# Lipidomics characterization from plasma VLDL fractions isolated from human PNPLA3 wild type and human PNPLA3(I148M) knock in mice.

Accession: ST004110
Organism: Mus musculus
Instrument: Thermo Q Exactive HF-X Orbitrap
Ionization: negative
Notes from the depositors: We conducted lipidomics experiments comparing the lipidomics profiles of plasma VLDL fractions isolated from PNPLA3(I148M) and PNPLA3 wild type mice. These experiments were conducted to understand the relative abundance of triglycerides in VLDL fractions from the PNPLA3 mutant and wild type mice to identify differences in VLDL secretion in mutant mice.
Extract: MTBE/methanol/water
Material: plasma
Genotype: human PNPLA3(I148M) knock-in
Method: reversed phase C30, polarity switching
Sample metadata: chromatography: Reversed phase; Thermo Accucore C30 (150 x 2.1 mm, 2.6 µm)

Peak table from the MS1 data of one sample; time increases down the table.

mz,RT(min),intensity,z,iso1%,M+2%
257.125,17.13,7.7e4,-,-,-
525.490,17.13,5.9e4,-,-,-
512.478,17.13,5.8e4,-,-,-
854.674,17.16,1.3e5,-,-,-
855.677,17.16,1.2e5,-,-,-
484.955,17.16,1.0e5,-,-,-
455.152,17.18,8.9e4,-,-,-
642.808,17.18,7.5e4,-,-,-
313.047,17.18,6.9e4,-,-,-
371.169,17.18,5.3e4,-,-,-
239.903,17.19,7.7e4,-,-,-
209.927,17.19,5.2e4,-,-,-
427.156,17.20,6.0e4,-,-,-
342.054,17.20,5.7e4,-,-,-
249.964,17.22,2.2e5,-,-,-
249.214,17.22,1.2e5,-,-,-
209.154,17.22,8.7e4,-,-,-
640.810,17.22,7.6e4,-,-,-
634.882,17.22,5.3e4,-,-,-
471.943,17.23,9.4e4,-,-,-
344.091,17.23,7.5e4,-,-,-
266.911,17.23,7.4e4,-,-,-
386.130,17.23,7.1e4,-,-,-
590.898,17.23,7.0e4,-,-,-
249.010,17.25,1.4e5,-,-,-
403.093,17.25,9.3e4,-,-,-
500.907,17.25,7.7e4,-,-,-
496.482,17.26,7.1e4,-,-,-
367.908,17.28,8.9e4,-,-,-
235.919,17.28,7.2e4,-,-,-
756.591,17.28,6.9e4,-,-,-
690.955,17.28,6.8e4,-,-,-
352.854,17.29,1.0e5,-,-,-
551.542,17.29,8.2e4,-,-,-
208.050,17.31,5.6e4,-,-,-
840.947,17.32,9.8e4,-,-,-
224.967,17.32,9.8e4,-,-,-
534.931,17.32,7.2e4,-,-,-
288.937,17.32,6.4e4,-,-,-
249.051,17.34,2.0e5,-,-,-
701.585,17.34,9.5e4,-,-,-
315.082,17.34,9.4e4,-,-,-
536.864,17.34,8.3e4,-,-,-
396.892,17.34,5.9e4,-,-,-
828.658,17.35,1.4e5,1,67,-
250.160,17.35,1.0e5,-,-,-
455.411,17.35,6.4e4,-,-,-
556.501,17.35,5.2e4,-,-,-
329.159,17.37,1.0e5,-,-,-
218.078,17.37,8.8e4,-,-,-
339.904,17.37,5.3e4,-,-,-
247.795,17.38,7.4e4,-,-,-
249.118,17.40,9.7e4,-,-,-
208.073,17.40,7.3e4,-,-,-
292.091,17.41,7.9e4,-,-,-
349.875,17.41,7.4e4,-,-,-
582.909,17.41,6.9e4,-,-,-
414.125,17.41,6.6e4,-,-,-
203.060,17.41,5.1e4,-,-,-
550.945,17.43,8.2e4,-,-,-
736.587,17.43,6.3e4,-,-,-
642.808,17.43,6.2e4,-,-,-
224.963,17.44,1.4e5,-,-,-
227.028,17.44,7.8e4,-,-,-
457.167,17.44,5.8e4,-,-,-
311.169,17.46,2.2e5,-,-,-
325.184,17.46,2.1e5,-,-,-
259.936,17.46,1.4e5,-,-,-
471.944,17.46,1.1e5,-,-,-
425.401,17.46,9.9e4,-,-,-
467.949,17.46,9.0e4,-,-,-
858.679,17.46,8.3e4,-,-,-
540.509,17.46,5.5e4,-,-,-
482.957,17.46,5.4e4,-,-,-
212.988,17.46,5.1e4,-,-,-
209.927,17.46,5.0e4,-,-,-
709.647,17.47,1.1e5,-,-,-
300.082,17.47,9.5e4,-,-,-
300.976,17.49,6.6e4,-,-,-
512.478,17.49,6.6e4,-,-,-
345.983,17.50,6.7e4,-,-,-
611.562,17.52,8.5e4,-,-,-
301.525,17.52,5.8e4,-,-,-
920.952,17.53,7.3e4,-,-,-
346.998,17.53,6.8e4,-,-,-
208.073,17.55,8.5e4,-,-,-
243.061,17.56,1.1e5,-,-,-
219.098,17.56,7.3e4,-,-,-
396.891,17.56,5.6e4,-,-,-
731.623,17.58,8.2e4,-,-,-
339.905,17.58,6.0e4,-,-,-
439.889,17.59,7.1e4,-,-,-
202.918,17.60,1.1e5,-,-,-
550.881,17.60,9.6e4,-,-,-
262.990,17.60,8.9e4,-,-,-
294.180,17.60,5.9e4,-,-,-
231.110,17.62,1.1e5,-,-,-
288.936,17.62,8.1e4,-,-,-
983.840,17.63,1.1e5,-,-,-
239.903,17.65,7.3e4,-,-,-
690.956,17.66,5.4e4,-,-,-
984.844,17.68,9.1e4,-,-,-
610.843,17.68,8.6e4,-,-,-
315.082,17.68,6.4e4,-,-,-
840.946,17.69,1.3e5,-,-,-
259.936,17.69,1.0e5,-,-,-
472.936,17.69,8.2e4,-,-,-
602.853,17.69,7.3e4,-,-,-
346.998,17.69,5.5e4,-,-,-
920.954,17.71,7.3e4,-,-,-
586.838,17.71,7.1e4,-,-,-
512.477,17.72,7.1e4,-,-,-
250.160,17.74,8.2e4,-,-,-
510.497,17.74,7.5e4,-,-,-
525.471,17.74,7.1e4,-,-,-
248.828,17.75,1.0e5,-,-,-
540.858,17.75,7.2e4,-,-,-
536.930,17.77,1.2e5,-,-,-
386.130,17.77,7.8e4,-,-,-
342.053,17.77,6.4e4,-,-,-
411.385,17.77,6.3e4,-,-,-
457.167,17.77,5.4e4,-,-,-
467.949,17.78,6.6e4,-,-,-
244.107,17.78,5.7e4,-,-,-
371.902,17.80,1.0e5,-,-,-
582.882,17.80,1.0e5,-,-,-
525.490,17.80,8.2e4,-,-,-
719.587,17.80,7.3e4,-,-,-
656.886,17.80,5.9e4,-,-,-
845.677,17.81,2.2e5,1,58,-
278.111,17.81,9.3e4,-,-,-
306.919,17.81,9.0e4,-,-,-
425.400,17.81,7.5e4,-,-,-
616.870,17.81,6.5e4,-,-,-
345.983,17.81,6.3e4,-,-,-
550.945,17.82,8.4e4,-,-,-
743.596,17.82,6.6e4,-,-,-
374.907,17.84,8.1e4,-,-,-
367.907,17.84,7.6e4,-,-,-
301.525,17.85,6.9e4,-,-,-
482.958,17.87,7.9e4,-,-,-
446.906,17.88,1.7e5,-,-,-
228.905,17.88,9.3e4,-,-,-
362.942,17.88,8.1e4,-,-,-
239.903,17.88,7.6e4,-,-,-
241.095,17.88,7.1e4,-,-,-
442.895,17.88,6.5e4,-,-,-
642.807,17.88,5.5e4,-,-,-
584.534,17.88,5.5e4,-,-,-
249.214,17.90,1.2e5,-,-,-
238.008,17.90,8.3e4,-,-,-
793.629,17.90,5.3e4,-,-,-
482.467,17.91,1.0e5,-,-,-
396.892,17.91,7.4e4,-,-,-
384.084,17.91,6.8e4,-,-,-
595.569,17.93,8.1e4,-,-,-
553.522,17.93,7.5e4,-,-,-
512.478,17.93,7.5e4,-,-,-
639.593,17.93,7.4e4,-,-,-
541.484,17.93,6.6e4,-,-,-
458.894,17.93,6.3e4,-,-,-
560.877,17.94,1.5e5,-,-,-
236.930,17.94,1.4e5,-,-,-
317.966,17.94,1.1e5,-,-,-
1079.861,17.94,1.1e5,-,-,-
991.904,17.94,1.0e5,-,-,-
225.897,17.94,7.7e4,-,-,-
500.906,17.94,6.5e4,-,-,-
260.916,17.94,6.0e4,-,-,-
249.010,17.96,1.3e5,-,-,-
216.118,17.96,1.0e5,-,-,-
840.947,17.96,8.2e4,-,-,-
313.046,17.96,8.0e4,-,-,-
634.882,17.96,5.1e4,-,-,-
736.586,17.97,6.2e4,-,-,-
610.842,17.97,6.0e4,-,-,-
760.608,17.99,1.3e5,-,-,-
761.610,17.99,1.1e5,-,-,-
285.909,17.99,1.0e5,-,-,-
540.509,17.99,7.5e4,-,-,-
235.919,17.99,7.4e4,-,-,-
425.400,17.99,7.4e4,-,-,-
385.939,17.99,6.6e4,-,-,-
455.152,18.00,9.7e4,-,-,-
393.944,18.00,6.3e4,-,-,-
224.966,18.02,1.4e5,-,-,-
709.648,18.02,1.1e5,-,-,-
536.864,18.02,8.8e4,-,-,-
212.965,18.02,5.0e4,-,-,-
525.491,18.03,9.8e4,-,-,-
439.889,18.03,7.8e4,-,-,-
339.905,18.06,6.9e4,-,-,-
457.167,18.06,6.4e4,-,-,-
793.631,18.07,6.5e4,-,-,-
468.451,18.07,6.4e4,-,-,-
262.990,18.09,8.7e4,-,-,-
690.956,18.09,7.8e4,-,-,-
236.106,18.09,7.5e4,-,-,-
208.049,18.09,5.4e4,-,-,-
541.483,18.10,8.1e4,-,-,-
